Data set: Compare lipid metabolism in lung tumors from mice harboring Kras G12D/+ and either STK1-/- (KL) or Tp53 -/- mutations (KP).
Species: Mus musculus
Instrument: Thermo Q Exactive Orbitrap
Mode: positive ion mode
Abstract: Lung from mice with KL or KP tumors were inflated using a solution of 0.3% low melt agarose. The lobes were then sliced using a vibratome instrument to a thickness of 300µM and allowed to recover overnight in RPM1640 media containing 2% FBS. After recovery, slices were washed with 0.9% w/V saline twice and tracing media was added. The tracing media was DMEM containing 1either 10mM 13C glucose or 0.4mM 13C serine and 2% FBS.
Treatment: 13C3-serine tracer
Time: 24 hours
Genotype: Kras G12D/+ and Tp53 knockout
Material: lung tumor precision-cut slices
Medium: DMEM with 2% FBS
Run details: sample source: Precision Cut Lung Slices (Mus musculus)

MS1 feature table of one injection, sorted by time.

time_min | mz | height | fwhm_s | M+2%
10.53 | 695.502 | 8.4e5 | 4 | -
10.53 | 905.514 | 8.3e5 | 6 | -
10.53 | 876.559 | 6.0e6 | 6 | 13
10.53 | 859.532 | 3.9e6 | 6 | -
10.53 | 901.562 | 3.0e6 | 6 | -
10.53 | 884.540 | 3.0e6 | 6 | -
10.53 | 678.507 | 1.6e6 | 4 | -
10.54 | 776.579 | 1.9e6 | 5 | 16
10.55 | 717.467 | 4.3e6 | 5 | 9
10.55 | 1411.945 | 7.4e5 | 4 | 37
10.55 | 1389.963 | 7.1e5 | 4 | 44
10.57 | 860.540 | 4.2e6 | 5 | -
10.57 | 671.502 | 2.0e6 | 5 | 14
10.57 | 623.385 | 1.6e6 | 4 | -
10.57 | 843.515 | 1.6e6 | 9 | -
10.58 | 786.527 | 4.2e6 | 5 | -
10.58 | 680.521 | 2.1e6 | 5 | 8
10.58 | 769.500 | 2.1e6 | 6 | -
10.58 | 827.521 | 1.1e6 | 8 | 16
10.58 | 566.454 | 1.0e6 | 7 | -
10.58 | 663.675 | 7.0e5 | 5 | -
10.59 | 777.505 | 6.0e6 | 5 | 7
10.59 | 720.516 | 3.9e6 | 6 | 10
10.59 | 759.495 | 2.6e6 | 5 | -
10.59 | 819.517 | 1.4e6 | 6 | -
10.60 | 836.543 | 3.8e6 | 6 | -
10.60 | 817.498 | 1.6e6 | 6 | -
10.60 | 826.543 | 3.8e6 | 7 | -
10.60 | 647.502 | 2.8e6 | 10 | 12
10.61 | 812.543 | 7.3e6 | 6 | 10
10.61 | 809.516 | 5.1e6 | 7 | 12
10.61 | 795.516 | 4.7e6 | 6 | -
10.61 | 831.498 | 1.1e6 | 7 | -
10.61 | 561.487 | 1.0e6 | 6 | -
10.61 | 820.520 | 8.1e5 | 6 | -
10.61 | 852.703 | 6.8e5 | 18 | -
10.63 | 711.495 | 2.5e6 | 5 | 8
10.63 | 729.505 | 2.4e6 | 5 | 15
10.63 | 747.516 | 2.1e6 | 5 | 14
10.63 | 775.454 | 6.3e5 | 4 | -
10.64 | 700.490 | 5.5e6 | 6 | 7
10.64 | 793.498 | 3.4e6 | 4 | -
10.65 | 927.577 | 8.2e5 | 7 | -
10.65 | 698.472 | 6.4e5 | 4 | -
10.67 | 743.482 | 4.6e6 | 4 | 8
10.67 | 1492.008 | 8.9e5 | 5 | 52
10.67 | 1463.976 | 1.4e6 | 4 | 48
10.68 | 854.538 | 4.7e6 | 6 | 16
10.68 | 715.920 | 8.3e5 | 5 | -
10.68 | 770.613 | 6.3e5 | 18 | -
10.69 | 608.464 | 6.0e6 | 6 | 6
10.69 | 920.769 | 5.6e6 | 38 | -
10.69 | 905.513 | 3.2e6 | 5 | 18
10.69 | 1604.025 | 2.3e6 | 4 | 45
10.69 | 1430.835 | 1.6e6 | 7 | 34
10.69 | 778.522 | 1.4e6 | 16 | -
10.69 | 822.562 | 1.0e6 | 6 | -
10.69 | 885.763 | 6.7e5 | 19 | -
10.70 | 838.558 | 5.7e6 | 10 | 15
10.70 | 664.490 | 4.5e6 | 6 | 9
10.70 | 821.531 | 4.0e6 | 6 | -
10.70 | 1441.994 | 3.9e6 | 4 | 41
10.70 | 902.815 | 1.6e6 | 39 | -
10.70 | 909.807 | 7.0e5 | 52 | -
10.70 | 801.582 | 6.2e5 | 9 | -
10.71 | 1766.056 | 1.7e6 | 4 | 69
10.71 | 1581.028 | 1.4e6 | 4 | -
10.71 | 947.779 | 1.2e6 | 38 | -
10.72 | 785.510 | 3.6e6 | 5 | -
10.72 | 750.505 | 2.8e6 | 6 | -
10.72 | 587.503 | 1.1e6 | 6 | -
10.72 | 569.218 | 9.2e5 | 5 | -
10.73 | 746.531 | 6.3e6 | 5 | -
10.73 | 555.292 | 1.6e6 | 7 | -
10.73 | 1556.026 | 1.1e6 | 5 | 59
10.73 | 905.825 | 1.0e6 | 37 | -
10.73 | 823.538 | 6.6e5 | 5 | -
10.74 | 1742.056 | 2.9e6 | 5 | 55
10.74 | 774.563 | 2.0e6 | 15 | -
10.74 | 797.532 | 1.9e6 | 4 | -
10.74 | 1580.024 | 1.4e6 | 5 | -
10.74 | 1735.084 | 1.2e6 | 6 | -
10.74 | 1759.084 | 7.5e5 | 5 | 65
10.74 | 779.521 | 2.6e6 | 5 | -
10.74 | 790.559 | 2.1e6 | 5 | -
10.74 | 814.559 | 1.3e6 | 4 | -
10.74 | 1711.085 | 1.0e6 | 6 | 88
10.74 | 994.784 | 8.7e5 | 24 | -
10.75 | 1718.057 | 4.7e6 | 5 | 58
10.75 | 1694.057 | 4.5e6 | 5 | 50
10.75 | 634.479 | 4.1e6 | 5 | -
10.75 | 737.510 | 4.0e6 | 5 | -
10.75 | 755.521 | 3.8e6 | 5 | 14
10.75 | 881.514 | 3.2e6 | 6 | -
10.75 | 857.514 | 2.4e6 | 7 | -
10.75 | 1670.057 | 2.1e6 | 5 | 49
10.75 | 688.489 | 1.5e6 | 5 | -
10.75 | 953.835 | 1.2e6 | 34 | -
10.75 | 770.532 | 9.3e5 | 8 | -
10.76 | 773.532 | 2.8e6 | 5 | 15
